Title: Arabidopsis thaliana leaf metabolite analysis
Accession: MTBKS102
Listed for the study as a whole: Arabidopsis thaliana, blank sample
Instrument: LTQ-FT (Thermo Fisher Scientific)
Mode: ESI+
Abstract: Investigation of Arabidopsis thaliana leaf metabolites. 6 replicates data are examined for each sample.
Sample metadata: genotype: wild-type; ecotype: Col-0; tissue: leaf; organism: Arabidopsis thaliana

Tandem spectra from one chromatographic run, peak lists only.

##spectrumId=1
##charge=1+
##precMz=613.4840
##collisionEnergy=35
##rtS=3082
Product m/z | Rel. Int.
241.242 | 4.9
317.361 | 5.3
335.316 | 10.8
337.386 | 13.9
341.347 | 5.9
355.285 | 5.5
397.275 | 7.1
398.257 | 5.5
399.266 | 9.7
449.260 | 9.8
450.328 | 10.5
475.447 | 7.2
489.401 | 8.9
503.418 | 19.7
504.347 | 4.9
515.319 | 5.1
517.439 | 7.7
521.369 | 37.3
522.450 | 18.8
529.229 | 5.8
539.380 | 20.0
540.393 | 7.9
543.294 | 7.6
557.251 | 8.5
558.582 | 7.7
577.463 | 8.1
595.406 | 100.0
596.420 | 32.8

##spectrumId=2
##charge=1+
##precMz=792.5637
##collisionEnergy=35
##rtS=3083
Product m/z | Rel. Int.
335.328 | 7.7
595.529 | 13.7
613.401 | 100.0
757.362 | 3.9

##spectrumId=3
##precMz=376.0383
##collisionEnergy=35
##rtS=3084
Product m/z | Rel. Int.
307.937 | 100.0
308.960 | 12.6

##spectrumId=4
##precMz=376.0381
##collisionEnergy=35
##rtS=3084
Product m/z | Rel. Int.
307.968 | 100.0
309.028 | 11.6

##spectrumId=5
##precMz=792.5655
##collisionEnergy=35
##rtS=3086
Product m/z | Rel. Int.
335.336 | 6.2
595.497 | 13.2
613.410 | 100.0
757.472 | 4.1

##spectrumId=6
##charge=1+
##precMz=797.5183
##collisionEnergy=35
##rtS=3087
Product m/z | Rel. Int.
519.306 | 100.0
520.361 | 26.4

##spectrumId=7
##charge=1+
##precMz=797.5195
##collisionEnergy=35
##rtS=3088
Product m/z | Rel. Int.
519.264 | 100.0
520.247 | 21.9

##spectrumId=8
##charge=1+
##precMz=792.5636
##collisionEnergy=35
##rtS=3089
Product m/z | Rel. Int.
335.338 | 6.2
595.478 | 14.4
613.415 | 100.0
757.255 | 4.5

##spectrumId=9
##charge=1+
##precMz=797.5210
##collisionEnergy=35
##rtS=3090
Product m/z | Rel. Int.
519.305 | 100.0
520.325 | 25.9

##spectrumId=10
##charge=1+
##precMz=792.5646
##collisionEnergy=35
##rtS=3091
Product m/z | Rel. Int.
335.301 | 6.5
595.534 | 14.7
613.380 | 100.0
757.267 | 5.5

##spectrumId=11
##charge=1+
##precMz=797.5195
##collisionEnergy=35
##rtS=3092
Product m/z | Rel. Int.
519.285 | 100.0
520.251 | 25.4

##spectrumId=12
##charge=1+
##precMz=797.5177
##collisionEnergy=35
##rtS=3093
Product m/z | Rel. Int.
519.249 | 100.0
520.327 | 24.5

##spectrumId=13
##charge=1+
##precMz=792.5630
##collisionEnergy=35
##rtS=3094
Product m/z | Rel. Int.
335.268 | 6.0
595.518 | 14.7
613.376 | 100.0
757.246 | 3.9

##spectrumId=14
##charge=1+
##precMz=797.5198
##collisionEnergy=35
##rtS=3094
Product m/z | Rel. Int.
519.258 | 100.0
520.328 | 23.2

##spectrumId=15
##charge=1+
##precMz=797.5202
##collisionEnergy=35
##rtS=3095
Product m/z | Rel. Int.
519.246 | 100.0
520.318 | 23.0

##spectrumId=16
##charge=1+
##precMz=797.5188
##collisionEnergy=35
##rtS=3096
Product m/z | Rel. Int.
519.260 | 100.0
520.255 | 25.5

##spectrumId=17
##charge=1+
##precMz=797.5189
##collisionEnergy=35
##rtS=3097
Product m/z | Rel. Int.
519.289 | 100.0
520.376 | 26.9

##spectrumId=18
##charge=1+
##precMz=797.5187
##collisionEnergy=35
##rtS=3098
Product m/z | Rel. Int.
519.305 | 100.0
520.282 | 24.3

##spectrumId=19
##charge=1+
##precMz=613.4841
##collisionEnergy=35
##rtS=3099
Product m/z | Rel. Int.
333.258 | 9.5
335.366 | 17.3
337.324 | 14.6
351.275 | 5.3
369.341 | 5.7
399.320 | 6.1
401.333 | 5.6
407.465 | 6.1
449.237 | 7.7
450.173 | 10.2
489.290 | 11.7
491.313 | 5.7
503.300 | 24.9
504.399 | 7.0
517.296 | 8.8
521.356 | 35.6
522.475 | 18.6
529.446 | 8.1
531.408 | 5.0
539.442 | 23.5
540.474 | 4.8
543.393 | 8.0
557.415 | 8.3
559.408 | 9.3
571.429 | 6.8
577.453 | 6.0
595.410 | 100.0
596.440 | 37.1

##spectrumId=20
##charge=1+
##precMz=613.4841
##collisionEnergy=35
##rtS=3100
Product m/z | Rel. Int.
269.180 | 5.4
333.312 | 5.2
335.258 | 17.1
355.348 | 6.0
383.365 | 7.8
397.166 | 5.5
398.277 | 9.3
399.262 | 6.4
449.269 | 7.5
450.207 | 13.0
451.343 | 5.2
475.444 | 5.5
489.355 | 13.1
491.351 | 6.1
503.391 | 17.1
504.425 | 6.5
515.426 | 8.1
517.448 | 8.7
521.373 | 39.6
522.455 | 13.3
529.359 | 6.5
539.390 | 23.4
540.452 | 8.2
543.477 | 8.3
557.469 | 7.3
577.381 | 7.0
595.458 | 100.0
596.442 | 30.2

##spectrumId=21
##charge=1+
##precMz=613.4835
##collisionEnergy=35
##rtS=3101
Product m/z | Rel. Int.
259.255 | 6.8
261.250 | 6.1
333.321 | 8.6
335.327 | 10.4
337.401 | 12.1
341.340 | 6.3
397.200 | 5.0
398.318 | 6.2
399.313 | 6.2
449.305 | 6.4
450.217 | 9.0
475.555 | 5.4
489.382 | 9.1
501.344 | 5.1
503.342 | 24.3
504.435 | 5.2
515.371 | 6.4
517.453 | 8.8
521.397 | 43.8
522.533 | 14.6
529.440 | 5.5
531.004 | 5.8
539.424 | 27.0
540.427 | 10.0
557.328 | 8.2
577.561 | 7.2
595.366 | 100.0
596.455 | 31.1

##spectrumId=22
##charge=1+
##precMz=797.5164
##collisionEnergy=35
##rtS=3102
Product m/z | Rel. Int.
519.264 | 100.0
520.280 | 24.1

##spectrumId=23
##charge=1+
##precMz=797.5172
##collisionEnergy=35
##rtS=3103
Product m/z | Rel. Int.
519.250 | 100.0
520.375 | 22.1

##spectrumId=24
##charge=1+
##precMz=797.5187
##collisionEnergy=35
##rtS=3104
Product m/z | Rel. Int.
519.318 | 100.0
520.252 | 24.8

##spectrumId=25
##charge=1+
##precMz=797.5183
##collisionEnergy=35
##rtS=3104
Product m/z | Rel. Int.
519.274 | 100.0
520.259 | 23.6

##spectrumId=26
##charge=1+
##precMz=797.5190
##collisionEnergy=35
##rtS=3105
Product m/z | Rel. Int.
519.278 | 100.0
520.327 | 23.2

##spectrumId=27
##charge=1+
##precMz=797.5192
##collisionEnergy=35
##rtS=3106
Product m/z | Rel. Int.
519.286 | 100.0
520.351 | 23.0

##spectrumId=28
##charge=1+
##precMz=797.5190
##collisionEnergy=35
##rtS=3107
Product m/z | Rel. Int.
519.289 | 100.0
520.336 | 22.8

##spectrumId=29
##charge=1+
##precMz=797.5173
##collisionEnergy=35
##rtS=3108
Product m/z | Rel. Int.
519.330 | 100.0
520.386 | 23.4

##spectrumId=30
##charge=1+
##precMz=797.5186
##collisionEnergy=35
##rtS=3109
Product m/z | Rel. Int.
519.272 | 100.0
520.243 | 23.1

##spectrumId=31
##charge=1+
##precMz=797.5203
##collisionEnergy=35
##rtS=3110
Product m/z | Rel. Int.
519.260 | 100.0
520.360 | 25.2

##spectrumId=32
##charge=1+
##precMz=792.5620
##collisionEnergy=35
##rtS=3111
Product m/z | Rel. Int.
335.318 | 6.6
595.453 | 15.4
613.392 | 100.0

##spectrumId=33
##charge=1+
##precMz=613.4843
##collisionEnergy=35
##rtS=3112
Product m/z | Rel. Int.
227.289 | 4.4
333.363 | 6.8
335.223 | 15.5
337.338 | 11.5
341.299 | 4.8
369.263 | 5.4
379.314 | 4.7
398.309 | 4.6
399.316 | 5.5
449.244 | 5.9
450.275 | 4.6
465.365 | 4.6
475.494 | 5.6
489.306 | 12.5
503.382 | 21.0
504.490 | 8.0
515.474 | 5.9
521.396 | 33.9
522.535 | 14.6
529.210 | 4.4
539.433 | 21.7
540.483 | 7.5
543.482 | 7.5
557.365 | 7.8
567.353 | 4.8
577.584 | 6.8
595.416 | 100.0
596.485 | 29.8

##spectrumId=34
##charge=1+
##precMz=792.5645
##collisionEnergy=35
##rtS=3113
Product m/z | Rel. Int.
335.297 | 5.6
337.296 | 3.1
595.402 | 12.0
613.427 | 100.0
757.253 | 4.4

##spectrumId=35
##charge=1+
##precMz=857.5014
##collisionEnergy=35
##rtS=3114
Product m/z | Rel. Int.
533.247 | 89.8
534.205 | 20.3
565.254 | 100.0
566.250 | 22.5

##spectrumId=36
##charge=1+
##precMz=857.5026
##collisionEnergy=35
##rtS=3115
Product m/z | Rel. Int.
533.239 | 88.6
534.257 | 22.8
565.304 | 100.0
566.345 | 27.1
695.524 | 3.3
797.454 | 3.2

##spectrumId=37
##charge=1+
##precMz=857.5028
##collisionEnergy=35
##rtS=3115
Product m/z | Rel. Int.
533.234 | 92.4
534.324 | 25.4
565.229 | 100.0
566.262 | 26.0

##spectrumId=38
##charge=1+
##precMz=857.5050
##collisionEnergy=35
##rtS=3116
Product m/z | Rel. Int.
533.238 | 84.6
534.275 | 17.6
565.288 | 100.0
566.279 | 24.5
797.516 | 3.1

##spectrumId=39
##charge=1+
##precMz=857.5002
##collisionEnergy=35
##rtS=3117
Product m/z | Rel. Int.
533.205 | 89.5
534.330 | 22.5
565.261 | 100.0
566.245 | 25.9
797.515 | 3.3
837.604 | 3.7

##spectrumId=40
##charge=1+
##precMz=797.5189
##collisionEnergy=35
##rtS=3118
Product m/z | Rel. Int.
519.272 | 100.0
520.374 | 20.7

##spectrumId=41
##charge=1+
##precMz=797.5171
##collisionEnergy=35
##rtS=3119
Product m/z | Rel. Int.
519.314 | 100.0
520.380 | 23.9

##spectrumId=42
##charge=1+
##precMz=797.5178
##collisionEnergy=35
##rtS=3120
Product m/z | Rel. Int.
519.282 | 100.0
520.238 | 22.6

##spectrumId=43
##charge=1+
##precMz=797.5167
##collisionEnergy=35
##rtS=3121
Product m/z | Rel. Int.
519.287 | 100.0
520.395 | 27.6

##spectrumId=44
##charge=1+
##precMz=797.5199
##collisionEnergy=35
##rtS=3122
Product m/z | Rel. Int.
519.270 | 100.0
520.261 | 22.7

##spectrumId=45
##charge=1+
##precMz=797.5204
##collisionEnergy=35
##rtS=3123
Product m/z | Rel. Int.
519.267 | 100.0
520.354 | 20.7

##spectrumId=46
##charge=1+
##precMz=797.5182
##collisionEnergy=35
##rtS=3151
Product m/z | Rel. Int.
519.265 | 100.0
520.269 | 23.2

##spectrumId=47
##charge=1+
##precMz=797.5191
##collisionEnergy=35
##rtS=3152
Product m/z | Rel. Int.
519.297 | 100.0
520.257 | 23.1

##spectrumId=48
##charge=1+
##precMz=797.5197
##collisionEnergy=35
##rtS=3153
Product m/z | Rel. Int.
519.253 | 100.0
520.330 | 22.3

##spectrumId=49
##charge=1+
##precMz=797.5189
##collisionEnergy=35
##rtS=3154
Product m/z | Rel. Int.
519.280 | 100.0
520.294 | 24.0

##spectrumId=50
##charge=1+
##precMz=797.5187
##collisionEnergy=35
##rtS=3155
Product m/z | Rel. Int.
519.309 | 100.0
520.314 | 24.4

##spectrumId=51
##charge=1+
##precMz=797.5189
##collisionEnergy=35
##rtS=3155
Product m/z | Rel. Int.
519.269 | 100.0
520.326 | 23.1
